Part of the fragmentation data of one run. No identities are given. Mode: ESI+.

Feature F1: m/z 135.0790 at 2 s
56.0374 -> 0.017, 68.0372 -> 0.016, 83.0241 -> 0.031, 84.0319 -> 0.095, 93.0448 -> 1.000, 94.0526 -> 0.932, 95.0556 -> 0.018, 95.0605 -> 0.034, 135.0792 -> 0.615

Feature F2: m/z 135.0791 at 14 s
56.0374 -> 0.013, 67.0421 -> 0.013, 68.0372 -> 0.022, 83.0242 -> 0.025, 84.0320 -> 0.095, 93.0448 -> 1.000, 94.0527 -> 0.910, 95.0558 -> 0.020, 95.0605 -> 0.029, 135.0793 -> 0.574

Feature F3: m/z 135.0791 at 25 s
56.0374 -> 0.018, 67.0421 -> 0.014, 68.0373 -> 0.020, 83.0242 -> 0.029, 84.0320 -> 0.097, 93.0448 -> 1.000, 94.0527 -> 0.950, 95.0557 -> 0.023, 95.0605 -> 0.032, 108.0684 -> 0.013, 135.0793 -> 0.622

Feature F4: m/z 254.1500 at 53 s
90.9766 -> 0.056, 101.0031 -> 0.016, 136.0087 -> 0.011, 137.0038 -> 0.011, 146.0605 -> 0.031, 148.0393 -> 0.044, 174.0551 -> 0.223, 183.9123 -> 0.013, 192.0656 -> 1.000, 193.0683 -> 0.042, 195.9485 -> 0.012, 201.9240 -> 0.013, 203.9384 -> 0.016, 213.9229 -> 0.112, 225.9155 -> 0.014, 226.9543 -> 0.017, 231.9333 -> 0.026, 236.9389 -> 0.013

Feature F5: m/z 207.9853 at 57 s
61.0111 -> 0.065, 79.0215 -> 0.153, 90.9478 -> 0.017, 120.0447 -> 0.024, 132.9584 -> 0.051, 134.9198 -> 0.056, 144.9598 -> 0.015, 146.0602 -> 0.243, 147.0636 -> 0.027, 148.0395 -> 0.144, 149.0237 -> 0.051, 149.0432 -> 0.019, 149.9607 -> 0.015, 150.0656 -> 0.018, 150.9512 -> 0.159, 150.9693 -> 0.101, 152.9308 -> 0.016, 153.0550 -> 0.023, 159.0066 -> 0.021, 163.0391 -> 0.026, 167.9540 -> 0.063, 168.9619 -> 0.050, 174.0551 -> 0.726, 175.0588 -> 0.146, 176.9303 -> 0.027, 179.9538 -> 0.129, 181.0496 -> 0.016, 185.9276 -> 0.058, 185.9644 -> 0.119, 186.9658 -> 0.024, 187.0019 -> 0.022, 192.0656 -> 1.000, 193.0692 -> 0.196, 194.0212 -> 0.019, 194.9408 -> 0.026, 203.9383 -> 0.166

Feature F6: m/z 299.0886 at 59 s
50.9213 -> 0.025, 87.0445 -> 0.035, 90.9768 -> 0.158, 91.9289 -> 0.027, 101.0032 -> 0.270, 131.0498 -> 0.026, 139.1761 -> 0.024, 191.0709 -> 0.027, 227.0314 -> 0.528, 299.0883 -> 1.000

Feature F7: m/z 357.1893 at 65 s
90.9766 -> 0.041, 144.0812 -> 0.055, 145.0842 -> 0.055, 150.0671 -> 0.034, 151.0741 -> 0.026, 165.0911 -> 0.200, 166.0939 -> 0.029, 178.0860 -> 0.046, 190.0851 -> 0.033, 192.1019 -> 1.000, 193.1053 -> 0.264, 212.1286 -> 0.019, 213.1304 -> 0.022, 357.1880 -> 0.437

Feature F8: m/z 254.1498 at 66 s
84.9601 -> 0.010, 90.9768 -> 0.059, 99.9867 -> 0.022, 123.0559 -> 0.011, 136.0086 -> 0.014, 146.0605 -> 0.042, 148.0392 -> 0.042, 164.9034 -> 0.010, 169.9329 -> 0.010, 174.0550 -> 0.207, 183.9119 -> 0.016, 192.0656 -> 1.000, 193.0691 -> 0.022, 201.9229 -> 0.019, 203.9377 -> 0.010, 209.0455 -> 0.014, 213.9227 -> 0.181, 226.9542 -> 0.014, 231.9336 -> 0.018, 236.9390 -> 0.022

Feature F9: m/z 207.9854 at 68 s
61.0110 -> 0.026, 76.9641 -> 0.020, 79.0214 -> 0.115, 84.9599 -> 0.024, 107.0490 -> 0.039, 132.9584 -> 0.039, 134.9197 -> 0.035, 135.0440 -> 0.033, 146.0600 -> 0.246, 148.0394 -> 0.158, 148.9768 -> 0.021, 149.0235 -> 0.215, 150.0267 -> 0.040, 150.9513 -> 0.194, 150.9694 -> 0.078, 153.0546 -> 0.044, 163.0389 -> 0.165, 164.0426 -> 0.024, 167.9530 -> 0.023, 168.0772 -> 0.022, 168.9616 -> 0.022, 174.0549 -> 0.836, 175.0584 -> 0.155, 176.9309 -> 0.029, 179.9535 -> 0.152, 181.0496 -> 0.113, 185.9281 -> 0.113, 185.9645 -> 0.093, 185.9881 -> 0.025, 186.9356 -> 0.023, 186.9646 -> 0.037, 192.0655 -> 1.000, 193.0693 -> 0.201, 194.0206 -> 0.154, 203.9382 -> 0.265, 204.9383 -> 0.032

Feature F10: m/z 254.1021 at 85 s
55.9349 -> 0.071, 63.0498 -> 0.046, 90.9766 -> 0.246, 97.9416 -> 0.050, 99.9871 -> 0.058, 117.9977 -> 0.094, 136.0080 -> 0.057, 137.0030 -> 0.052, 169.9323 -> 0.063, 183.9121 -> 0.084, 201.9227 -> 0.077, 209.0454 -> 0.097, 213.9226 -> 1.000, 217.9877 -> 0.055, 226.9547 -> 0.069, 231.2386 -> 0.052, 231.9336 -> 0.264, 236.9386 -> 0.072

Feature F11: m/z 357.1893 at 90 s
90.9769 -> 0.031, 144.0810 -> 0.012, 150.0671 -> 0.037, 151.0751 -> 0.012, 165.0912 -> 0.203, 166.0939 -> 0.041, 178.0862 -> 0.034, 189.0762 -> 0.011, 190.0868 -> 0.035, 192.1020 -> 1.000, 193.1055 -> 0.226, 311.1280 -> 0.011, 340.1583 -> 0.010, 357.1889 -> 0.458

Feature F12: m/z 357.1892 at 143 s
90.9769 -> 0.016, 144.0809 -> 0.025, 145.0842 -> 0.023, 150.0679 -> 0.037, 151.0753 -> 0.017, 165.0912 -> 0.178, 166.0942 -> 0.039, 178.0862 -> 0.011, 190.0867 -> 0.023, 192.1020 -> 1.000, 193.1055 -> 0.217, 194.1067 -> 0.013, 213.1318 -> 0.015, 311.1262 -> 0.020, 357.1886 -> 0.406

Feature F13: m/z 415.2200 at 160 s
56.0460 -> 0.055, 69.0287 -> 0.058, 174.0922 -> 0.574, 186.0987 -> 0.064, 231.1012 -> 0.061, 242.1395 -> 0.102, 254.1390 -> 0.344, 415.2226 -> 1.000

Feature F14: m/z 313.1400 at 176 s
57.9400 -> 0.032, 72.9542 -> 0.041, 84.9598 -> 0.044, 107.0492 -> 0.229, 123.0438 -> 0.072, 133.0648 -> 0.430, 145.0649 -> 0.175, 149.0603 -> 0.058, 163.0756 -> 1.000, 177.0544 -> 0.047, 228.2198 -> 0.040

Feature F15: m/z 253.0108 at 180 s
58.9610 -> 0.306, 70.0583 -> 0.062, 90.9772 -> 0.076, 99.9869 -> 0.793, 116.0019 -> 0.111, 117.9976 -> 0.627, 128.0980 -> 0.071, 136.0084 -> 1.000, 154.0190 -> 0.107, 188.9684 -> 0.169, 206.9791 -> 0.113, 211.9842 -> 0.497, 229.9949 -> 0.368

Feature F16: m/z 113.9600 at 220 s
55.9350 -> 0.109, 56.9654 -> 0.012, 62.0243 -> 0.020, 69.0703 -> 0.022, 70.0656 -> 0.022, 71.0294 -> 0.621, 71.9295 -> 0.018, 71.9405 -> 0.022, 72.0810 -> 0.043, 72.9374 -> 1.000, 79.0544 -> 0.047, 80.0346 -> 0.100, 81.0146 -> 0.013, 84.9601 -> 0.016, 90.0007 -> 0.021, 90.9478 -> 0.442, 91.0011 -> 0.077, 91.0576 -> 0.023, 96.0808 -> 0.196, 97.0649 -> 0.019, 99.0055 -> 0.010, 100.0059 -> 0.020, 100.0239 -> 0.013, 108.9583 -> 0.070, 113.9638 -> 0.140

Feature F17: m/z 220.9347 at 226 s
56.9654 -> 0.034, 77.1007 -> 0.036, 90.9767 -> 1.000, 104.8570 -> 0.034, 165.0318 -> 0.045, 174.9854 -> 0.321, 197.0282 -> 0.079, 198.0019 -> 0.148

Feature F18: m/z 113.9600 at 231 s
55.9349 -> 0.145, 62.0244 -> 0.047, 69.0703 -> 0.014, 70.0654 -> 0.037, 71.0294 -> 0.804, 71.9295 -> 0.012, 72.0811 -> 0.024, 72.9374 -> 1.000, 73.0763 -> 0.012, 73.9377 -> 0.012, 79.0545 -> 0.019, 80.0346 -> 0.172, 81.0145 -> 0.020, 84.9596 -> 0.013, 90.0008 -> 0.039, 90.9478 -> 0.423, 91.0012 -> 0.085, 91.0575 -> 0.020, 95.0606 -> 0.011, 96.0808 -> 0.156, 97.0840 -> 0.013, 99.0061 -> 0.019, 100.0064 -> 0.019, 100.0244 -> 0.020, 108.9584 -> 0.087, 113.9636 -> 0.141

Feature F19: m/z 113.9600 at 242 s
55.0546 -> 0.014, 55.9349 -> 0.149, 58.0656 -> 0.012, 62.0243 -> 0.026, 69.0704 -> 0.023, 70.0654 -> 0.044, 71.0294 -> 0.774, 71.9296 -> 0.017, 71.9406 -> 0.018, 72.0809 -> 0.013, 72.9374 -> 1.000, 73.9378 -> 0.016, 79.0545 -> 0.045, 80.0345 -> 0.142, 90.0007 -> 0.057, 90.9478 -> 0.393, 91.0009 -> 0.138, 91.0573 -> 0.022, 92.9673 -> 0.011, 96.0808 -> 0.181, 97.0227 -> 0.012, 97.0649 -> 0.022, 97.0838 -> 0.016, 99.0061 -> 0.011, 100.0063 -> 0.011, 100.0244 -> 0.024, 108.9584 -> 0.094, 113.9640 -> 0.120

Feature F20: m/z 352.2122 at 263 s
185.1323 -> 0.152, 204.1165 -> 0.157, 229.1216 -> 0.192, 287.0219 -> 0.221, 308.1271 -> 0.813, 336.1221 -> 0.820, 337.1304 -> 1.000

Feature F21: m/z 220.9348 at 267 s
84.9600 -> 0.054, 90.0811 -> 0.031, 90.9767 -> 1.000, 121.1013 -> 0.033, 156.9749 -> 0.044, 174.9847 -> 0.352, 178.0581 -> 0.142, 198.0014 -> 0.165

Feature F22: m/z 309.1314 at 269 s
59.0499 -> 0.126, 169.1784 -> 0.033, 193.0496 -> 1.000, 202.9451 -> 0.037, 212.9621 -> 0.035, 261.1114 -> 0.044, 286.9244 -> 0.156, 309.1319 -> 0.479

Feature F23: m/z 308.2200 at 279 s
57.0129 -> 0.012, 59.0497 -> 0.017, 59.0896 -> 0.013, 265.9037 -> 0.016, 290.2110 -> 0.279, 291.2130 -> 0.021, 293.3464 -> 0.016, 308.2216 -> 1.000

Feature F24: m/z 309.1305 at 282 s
59.0496 -> 0.232, 96.1011 -> 0.052, 164.0691 -> 0.046, 269.9600 -> 0.051, 286.9226 -> 0.267, 290.2112 -> 0.067, 309.1306 -> 1.000

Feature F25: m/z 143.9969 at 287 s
56.9653 -> 0.050, 59.0609 -> 0.016, 62.9294 -> 0.024, 70.0128 -> 0.059, 78.9972 -> 0.011, 79.0181 -> 0.337, 84.9598 -> 1.000, 85.0398 -> 0.043, 88.0232 -> 0.143, 97.0078 -> 0.058, 100.1121 -> 0.011, 102.9703 -> 0.237, 103.9556 -> 0.017, 104.0087 -> 0.014, 116.0021 -> 0.014, 116.9719 -> 0.034, 120.0237 -> 0.100, 120.9810 -> 0.077, 121.9662 -> 0.168, 122.0193 -> 0.617, 125.9861 -> 0.013, 134.0124 -> 0.021, 139.0184 -> 0.012, 143.9969 -> 0.015

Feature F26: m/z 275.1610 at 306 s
58.9609 -> 0.144, 60.0863 -> 0.025, 76.9711 -> 0.028, 99.9871 -> 0.466, 107.9427 -> 0.026, 109.0297 -> 0.029, 117.9976 -> 0.358, 135.0439 -> 0.050, 136.0083 -> 0.038, 142.1384 -> 0.027, 156.8919 -> 0.031, 187.0751 -> 0.044, 188.9682 -> 0.147, 206.9783 -> 0.062, 210.9505 -> 0.116, 211.9844 -> 0.388, 215.0703 -> 0.039, 228.9603 -> 0.042, 229.9950 -> 0.295, 275.1621 -> 1.000

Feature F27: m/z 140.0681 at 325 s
56.9653 -> 0.710, 57.9353 -> 0.033, 58.9610 -> 0.028, 70.8939 -> 0.011, 74.0967 -> 0.609, 80.9453 -> 0.126, 84.9600 -> 0.018, 86.0037 -> 0.083, 95.0089 -> 0.052, 95.0856 -> 0.023, 97.9914 -> 0.023, 98.0713 -> 0.022, 98.9556 -> 0.031, 98.9614 -> 0.022, 98.9751 -> 0.152, 98.9844 -> 0.061, 100.0247 -> 0.018, 106.9908 -> 0.015, 111.9686 -> 0.054, 113.9637 -> 0.016, 114.0891 -> 0.063, 116.0024 -> 0.023, 116.9661 -> 0.555, 116.9724 -> 0.350, 116.9850 -> 0.101, 117.9663 -> 0.027, 122.0702 -> 0.016, 129.9785 -> 0.018, 130.9764 -> 0.014, 134.9969 -> 0.132, 140.0684 -> 1.000

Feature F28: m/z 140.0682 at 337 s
56.9653 -> 0.737, 57.9353 -> 0.027, 58.9609 -> 0.031, 70.9420 -> 0.017, 74.0967 -> 0.566, 76.9986 -> 0.015, 79.0217 -> 0.016, 80.9452 -> 0.089, 84.9597 -> 0.026, 86.0037 -> 0.125, 95.0090 -> 0.017, 95.0856 -> 0.020, 97.0653 -> 0.015, 97.9912 -> 0.028, 98.0963 -> 0.016, 98.9557 -> 0.026, 98.9615 -> 0.048, 98.9753 -> 0.103, 98.9843 -> 0.061, 111.9684 -> 0.026, 112.9669 -> 0.023, 113.9635 -> 0.021, 114.0893 -> 0.023, 116.0022 -> 0.018, 116.9660 -> 0.505, 116.9722 -> 0.386, 116.9850 -> 0.118, 117.9660 -> 0.026, 134.9966 -> 0.122, 135.0056 -> 0.020, 140.0683 -> 1.000

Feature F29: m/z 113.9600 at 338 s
55.9349 -> 0.091, 60.0450 -> 0.015, 62.0241 -> 0.024, 69.0702 -> 0.020, 70.0655 -> 0.024, 71.0294 -> 1.000, 71.9294 -> 0.025, 71.9404 -> 0.010, 72.0810 -> 0.020, 72.9374 -> 0.733, 73.0761 -> 0.013, 79.0546 -> 0.024, 80.0345 -> 0.208, 83.0375 -> 0.012, 86.0598 -> 0.012, 90.0006 -> 0.081, 90.9477 -> 0.321, 91.0010 -> 0.172, 91.0573 -> 0.014, 96.0808 -> 0.184, 97.0649 -> 0.014, 99.0060 -> 0.040, 100.0060 -> 0.023, 100.0243 -> 0.045, 108.9583 -> 0.048, 113.9639 -> 0.117

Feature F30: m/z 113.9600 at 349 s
55.9348 -> 0.113, 58.0656 -> 0.013, 60.0446 -> 0.010, 60.9582 -> 0.012, 62.0242 -> 0.049, 69.0703 -> 0.018, 70.0654 -> 0.020, 71.0294 -> 1.000, 71.9295 -> 0.016, 71.9406 -> 0.017, 72.0810 -> 0.024, 72.9374 -> 0.725, 79.0545 -> 0.049, 80.0346 -> 0.172, 81.9960 -> 0.023, 84.9601 -> 0.014, 85.0651 -> 0.015, 90.0004 -> 0.083, 90.9477 -> 0.314, 91.0008 -> 0.162, 91.0576 -> 0.045, 91.9994 -> 0.013, 96.0808 -> 0.213, 97.0647 -> 0.012, 99.0060 -> 0.074, 100.0060 -> 0.012, 100.0241 -> 0.021, 108.9583 -> 0.070, 113.9638 -> 0.087

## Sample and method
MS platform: Q-Exactive plus
Preparation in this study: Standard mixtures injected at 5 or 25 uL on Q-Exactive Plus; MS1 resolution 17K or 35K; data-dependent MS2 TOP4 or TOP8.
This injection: dose: concentration level 2; method: MS1 resolution 35K, TOP4; material: NIH standard mixture; run type: standard
Data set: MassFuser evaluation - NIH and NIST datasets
